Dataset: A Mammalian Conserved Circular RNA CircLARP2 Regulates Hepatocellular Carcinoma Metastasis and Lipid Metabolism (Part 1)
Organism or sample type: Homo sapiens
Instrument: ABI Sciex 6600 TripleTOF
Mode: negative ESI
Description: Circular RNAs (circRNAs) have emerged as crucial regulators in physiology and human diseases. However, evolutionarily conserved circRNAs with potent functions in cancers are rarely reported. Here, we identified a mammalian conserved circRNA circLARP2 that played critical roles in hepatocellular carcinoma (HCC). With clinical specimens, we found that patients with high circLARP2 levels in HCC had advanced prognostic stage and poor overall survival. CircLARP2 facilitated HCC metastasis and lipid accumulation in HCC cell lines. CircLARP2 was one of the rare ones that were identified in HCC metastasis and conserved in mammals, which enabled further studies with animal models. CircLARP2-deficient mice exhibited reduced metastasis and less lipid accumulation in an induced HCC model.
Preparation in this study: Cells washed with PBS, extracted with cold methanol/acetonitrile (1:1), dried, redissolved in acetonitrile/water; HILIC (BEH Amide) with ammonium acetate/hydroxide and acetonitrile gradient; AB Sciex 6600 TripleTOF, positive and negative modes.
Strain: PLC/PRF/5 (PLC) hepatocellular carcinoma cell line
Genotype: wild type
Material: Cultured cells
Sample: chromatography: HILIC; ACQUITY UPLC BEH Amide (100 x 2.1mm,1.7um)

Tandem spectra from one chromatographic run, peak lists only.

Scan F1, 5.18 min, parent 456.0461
128.033=10000 | 146.050=966 | 210.040=8711 | 232.018=1361 | 314.023=458

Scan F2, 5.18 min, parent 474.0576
116.038=443 | 128.035=1366 | 141.019=520 | 146.047=10000 | 210.036=1209 | 228.048=3274

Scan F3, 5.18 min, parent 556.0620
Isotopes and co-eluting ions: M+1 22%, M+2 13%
141.020=1287 | 146.047=8862 | 228.048=10000 | 250.031=465 | 310.052=868 | 332.030=799

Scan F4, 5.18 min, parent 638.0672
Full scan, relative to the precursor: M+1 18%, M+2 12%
141.015=2087 | 146.047=2559 | 223.023=564 | 228.048=10000 | 310.054=1390 | 332.035=1312 | 414.033=1088

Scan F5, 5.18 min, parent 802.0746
59.012=427 | 141.015=1686 | 146.047=2341 | 223.017=1904 | 228.056=10000 | 229.054=427 | 250.027=427 | 305.030=2783 | 310.052=6387 | 332.038=1874 | 387.024=2473 | 392.049=4170 | 393.057=427 | 414.036=5586 | 415.023=427 | 415.040=640 | 466.017=427 | 469.015=853 | 474.065=5063 | 496.033=4692 | 548.029=640 | 556.055=2869 | 578.027=4622 | 630.041=427 | 638.044=427 | 660.019=853 | 660.052=853

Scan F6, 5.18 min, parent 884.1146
141.015=2061 | 146.047=1237 | 223.015=825 | 228.052=5239 | 229.052=1237 | 305.025=4829 | 310.047=2769 | 332.030=1237 | 387.027=4270 | 392.049=8765 | 414.033=4475 | 469.025=5518 | 474.065=7842 | 475.063=1237 | 496.036=7959 | 497.028=1237 | 551.007=1237 | 551.027=1649 | 556.052=8252 | 578.014=2925 | 578.051=7241 | 579.051=825 | 630.030=1237 | 638.062=4033 | 660.037=10000 | 661.041=1237 | 720.044=1237 | 742.048=3130

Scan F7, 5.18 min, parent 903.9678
141.019=554 | 305.015=554 | 328.983=739 | 392.049=739 | 410.991=4351 | 411.992=2430 | 414.025=554 | 474.047=554 | 474.065=739 | 492.999=3162 | 493.991=2659 | 496.026=554 | 574.984=5542 | 575.992=8457 | 577.001=554 | 578.027=554 | 578.041=554 | 656.983=4333 | 657.999=10000 | 658.994=923 | 659.016=739 | 660.034=923 | 738.997=2219 | 740.002=8354 | 740.996=739 | 820.991=554 | 822.030=1288

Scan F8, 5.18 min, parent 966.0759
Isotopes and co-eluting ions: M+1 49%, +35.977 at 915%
141.017=850 | 228.048=1700 | 305.032=1700 | 387.018=2793 | 392.046=1276 | 410.980=1276 | 414.039=1276 | 469.031=2825 | 474.050=3350 | 492.989=1700 | 496.020=1276 | 551.033=2754 | 556.058=2966 | 575.007=1700 | 575.978=1276 | 578.030=8179 | 633.039=1276 | 638.062=6196 | 656.998=2125 | 657.992=2125 | 660.037=10000 | 712.035=1276 | 720.063=2115 | 739.998=1276 | 742.037=6357 | 743.051=1700 | 802.062=1276 | 824.041=2115

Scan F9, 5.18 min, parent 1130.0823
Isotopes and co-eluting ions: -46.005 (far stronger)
305.025=2153 | 387.018=1615 | 392.052=1077 | 469.022=1615 | 474.050=1615 | 474.068=1615 | 551.030=2693 | 556.075=1077 | 578.041=2693 | 633.035=1077 | 638.058=2153 | 638.083=1077 | 660.044=1615 | 660.070=1615 | 715.042=3872 | 742.060=10000 | 802.065=5703 | 802.117=1603 | 824.009=1615 | 824.061=2922 | 846.052=1615 | 884.047=1615 | 884.076=1615 | 906.045=9434 | 966.060=2693 | 988.051=3103 | 1070.053=2153 | 1070.090=2153

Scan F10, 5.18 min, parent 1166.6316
141.017=840 | 223.019=1075 | 305.027=5132 | 387.021=5933 | 388.028=1639 | 469.034=5034 | 470.035=2808 | 551.040=5786 | 552.036=1559 | 633.039=10000 | 634.032=1587 | 715.038=7007 | 716.038=3547 | 717.031=840 | 797.051=6553 | 798.055=2123 | 879.028=4565 | 880.065=3035 | 881.062=672 | 961.039=3994 | 962.059=3455 | 1043.047=6025 | 1044.028=2495 | 1045.049=836 | 1125.073=2551 | 1125.115=828 | 1126.053=2588 | 1127.030=840

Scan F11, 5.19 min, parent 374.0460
45.995=420 | 74.027=420 | 116.033=420 | 128.003=546 | 128.035=10000 | 210.044=992

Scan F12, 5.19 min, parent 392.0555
74.026=745 | 116.033=1434 | 128.036=455 | 146.045=10000

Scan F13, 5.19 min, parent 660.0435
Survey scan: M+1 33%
74.022=450 | 104.038=1349 | 116.030=1349 | 141.020=900 | 146.045=10000 | 220.020=900 | 228.045=450 | 228.056=450 | 250.034=1349 | 302.033=900 | 305.022=450 | 328.975=450 | 332.002=1338 | 332.038=4485 | 360.050=450 | 384.017=900 | 414.031=5288 | 466.026=450 | 496.023=450

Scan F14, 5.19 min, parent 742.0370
59.015=585 | 141.015=1755 | 141.024=1170 | 196.070=585 | 223.023=1755 | 250.034=1170 | 302.016=1170 | 302.031=585 | 305.030=2340 | 328.970=585 | 332.041=4080 | 332.051=1170 | 384.028=1170 | 387.027=2925 | 412.988=585 | 413.959=585 | 413.988=585 | 414.042=10000 | 415.035=585 | 442.069=585 | 469.034=1755 | 495.973=585 | 496.014=1170 | 496.033=1755 | 547.996=585 | 551.010=585 | 551.040=1170 | 633.032=1170

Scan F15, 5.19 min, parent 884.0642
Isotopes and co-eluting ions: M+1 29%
141.017=1583 | 146.042=1055 | 223.015=1055 | 228.043=5654 | 305.025=10000 | 310.047=2111 | 332.043=2111 | 387.024=3479 | 392.055=8755 | 414.031=5918 | 469.031=6055 | 474.053=6191 | 474.096=1055 | 496.036=5894 | 548.032=1055 | 551.020=1583 | 551.040=1055 | 556.062=8076 | 578.041=9761 | 630.041=1583 | 638.055=2639 | 638.076=1583 | 659.990=1042 | 660.041=9785 | 661.048=1055 | 720.044=1055 | 742.052=4146 | 742.083=1055

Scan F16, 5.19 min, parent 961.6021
141.015=1893 | 223.021=1478 | 305.020=5503 | 306.029=1056 | 387.024=7466 | 388.031=1876 | 469.028=10000 | 470.032=4172 | 551.033=7251 | 552.033=4114 | 633.039=7354 | 634.043=5176 | 715.038=3286 | 716.042=2839 | 797.039=1073 | 798.043=1119 | 879.024=526

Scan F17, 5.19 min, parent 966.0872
141.020=2954 | 223.015=1423 | 305.020=5898 | 306.025=1000 | 387.027=10000 | 388.031=1320 | 469.031=7485 | 470.038=3196 | 474.056=2286 | 496.020=420 | 551.027=7085 | 552.043=4839 | 556.055=1404 | 578.041=2070 | 579.044=420 | 633.032=5215 | 634.040=4080 | 638.055=1566 | 660.062=1437 | 715.015=1890 | 715.038=2317 | 716.049=1490 | 720.085=857 | 742.041=2722 | 797.020=557 | 797.035=1541 | 798.047=906 | 824.053=1067

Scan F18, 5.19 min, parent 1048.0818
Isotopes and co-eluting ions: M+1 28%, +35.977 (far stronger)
141.019=688 | 223.017=458 | 305.022=4285 | 387.027=6885 | 388.036=458 | 469.025=5732 | 551.036=9434 | 552.030=482 | 556.055=580 | 633.035=8848 | 634.040=632 | 638.058=878 | 660.044=1035 | 715.038=10000 | 716.034=1527 | 720.055=1218 | 720.101=455 | 742.029=1343 | 797.039=4006 | 802.062=756 | 824.017=577 | 824.045=2013 | 879.032=1771 | 906.045=458 | 961.066=748

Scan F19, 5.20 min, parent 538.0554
59.012=891 | 126.997=594 | 127.995=5220 | 128.033=3564 | 141.020=1881 | 209.999=594 | 210.038=10000 | 232.020=1486 | 314.016=1866

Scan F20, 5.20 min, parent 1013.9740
141.017=10000 | 223.019=2957 | 305.020=1906 | 387.024=718

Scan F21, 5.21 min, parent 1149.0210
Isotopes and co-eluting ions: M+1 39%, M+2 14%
656.998=878 | 738.993=1989 | 820.995=7651 | 822.010=480 | 903.002=9180 | 903.999=575 | 985.010=10000 | 986.020=740 | 1067.013=2957 | 1149.014=424

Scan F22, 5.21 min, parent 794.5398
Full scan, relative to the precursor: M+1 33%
240.894=10000 | 241.075=5000 | 241.275=5000 | 242.003=5000 | 243.248=5000 | 244.738=5000 | 467.018=5000 | 548.957=10000 | 630.962=10000

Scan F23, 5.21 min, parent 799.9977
141.017=2681 | 142.021=1002 | 143.020=1337 | 143.989=668 | 223.015=1337 | 224.021=668 | 225.021=1337 | 225.994=668 | 305.018=8486 | 306.030=8242 | 307.033=8140 | 308.034=2952 | 309.023=668 | 387.024=4646 | 388.031=8809 | 389.028=10000 | 390.029=6387 | 469.006=668 | 469.019=1002 | 469.046=1337 | 470.026=3008 | 471.047=3716 | 472.005=994 | 472.033=5142 | 551.040=1002 | 552.040=1002 | 553.024=1337 | 554.042=1663

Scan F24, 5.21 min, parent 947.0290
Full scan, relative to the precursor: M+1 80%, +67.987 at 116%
141.020=1831 | 223.017=1221 | 291.005=1221 | 305.020=4448 | 306.015=1221 | 306.030=1221 | 307.026=1221 | 307.043=1221 | 373.005=2441 | 387.021=10000 | 388.020=2441 | 389.014=1221 | 390.026=1831 | 390.048=1221 | 442.084=1221 | 455.008=4478 | 469.031=5234 | 470.020=1221 | 472.012=1221 | 472.036=1221 | 537.016=3169 | 551.030=3052 | 619.022=5669 | 633.025=3809 | 701.014=1831 | 715.012=1831 | 715.038=1831 | 783.007=2441

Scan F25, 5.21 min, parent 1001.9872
141.022=1896 | 223.021=1520 | 305.025=6392 | 387.029=9424 | 388.028=648 | 469.028=9946 | 470.035=603 | 551.033=10000 | 552.033=978 | 633.032=9912 | 634.036=807 | 715.038=8145 | 716.045=889 | 797.043=4302 | 798.051=788 | 879.040=2673 | 880.057=714 | 961.061=2184 | 962.050=452

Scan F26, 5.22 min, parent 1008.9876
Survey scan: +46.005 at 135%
141.017=1997 | 223.015=1487 | 305.018=8770 | 385.811=595 | 387.029=6318 | 388.022=892 | 468.982=595 | 469.034=10000 | 470.029=595 | 551.030=7505 | 598.959=595 | 631.060=595 | 633.032=4534 | 634.043=892 | 647.052=595 | 680.954=1487 | 715.034=3469 | 716.004=595 | 716.030=595 | 762.970=4844 | 763.968=595 | 797.043=3032 | 844.909=892 | 844.962=6133 | 879.036=3145 | 926.978=4404 | 961.013=892 | 961.057=892

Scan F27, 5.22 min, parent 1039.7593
141.014=1875 | 387.029=1875 | 469.015=1875 | 548.019=1875 | 551.020=1875 | 630.023=1875 | 633.028=1875 | 657.019=3750 | 711.987=1875 | 712.009=1875 | 712.035=3750 | 712.958=1875 | 715.023=1875 | 715.046=3750 | 739.005=1875 | 794.051=5625 | 821.007=1875 | 873.010=1875 | 875.977=1875 | 876.048=10000 | 876.967=3750 | 879.053=3750 | 958.028=3750 | 958.045=3750 | 958.075=1875 | 958.980=5625

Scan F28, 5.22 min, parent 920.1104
141.017=2141 | 223.019=2379 | 305.023=9814 | 387.024=10000 | 469.031=5537 | 551.037=3826 | 633.032=3811 | 715.038=2443 | 716.045=457 | 797.032=1451 | 879.045=630

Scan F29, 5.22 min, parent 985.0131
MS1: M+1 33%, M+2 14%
410.985=605 | 492.986=878 | 574.987=2235 | 656.998=6060 | 738.997=10000 | 739.994=454 | 820.999=6304 | 902.998=1400

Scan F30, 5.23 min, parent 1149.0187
387.021=521 | 469.031=410 | 551.033=576 | 633.046=1306 | 656.987=656 | 715.053=953 | 739.005=1826 | 797.043=1429 | 820.999=7158 | 822.010=545 | 879.032=630 | 903.010=8789 | 903.982=426 | 961.053=567 | 985.010=10000 | 986.007=663 | 1067.004=2465 | 1149.029=483
